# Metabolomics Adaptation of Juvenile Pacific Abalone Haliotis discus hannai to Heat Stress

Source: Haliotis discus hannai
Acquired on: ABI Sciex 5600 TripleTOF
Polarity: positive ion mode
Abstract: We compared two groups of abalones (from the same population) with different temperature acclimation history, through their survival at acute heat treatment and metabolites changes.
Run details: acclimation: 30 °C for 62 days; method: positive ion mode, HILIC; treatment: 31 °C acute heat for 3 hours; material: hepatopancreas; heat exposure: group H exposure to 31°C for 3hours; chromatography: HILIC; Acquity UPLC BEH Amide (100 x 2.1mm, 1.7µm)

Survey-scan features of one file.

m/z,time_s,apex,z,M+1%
1051.184,440,7.5e3,1,23
343.185,440,6.5e3,-,-
656.211,440,6.1e3,1,29
841.148,440,5.7e3,1,17
1050.932,440,5.5e3,2,126
438.178,440,5.0e3,-,-
1051.682,440,4.7e3,-,-
840.948,440,4.7e3,1,35
841.547,440,4.5e3,-,-
627.302,440,4.1e3,2,57
466.688,440,4.1e3,2,46
455.697,440,3.7e3,-,-
476.067,440,3.6e3,-,-
891.318,440,3.6e3,1,44
263.085,440,3.6e3,-,-
1050.685,440,2.7e3,-,-
841.350,441,4.6e3,-,-
305.170,441,4.0e3,-,-
427.188,441,3.7e3,-,-
1043.439,442,2.7e3,3,145
645.271,442,6.8e3,2,69
653.784,442,3.4e3,-,-
667.254,442,2.7e3,2,71
277.102,443,2.4e4,1,12
322.175,443,7.3e3,-,-
326.206,443,4.6e3,-,-
148.059,443,2.7e3,-,-
579.123,443,2.6e3,1,25
522.200,444,1.6e4,1,25
527.156,444,1.4e4,1,21
399.143,444,9.2e3,-,-
514.101,444,7.3e3,1,20
216.159,444,4.6e3,-,-
325.111,444,2.7e3,-,-
543.129,444,2.7e3,-,-
261.143,444,2.5e3,-,-
734.847,445,1.2e4,2,68
812.866,445,4.6e3,2,95
487.163,445,3.8e3,1,29
604.242,445,2.7e3,-,-
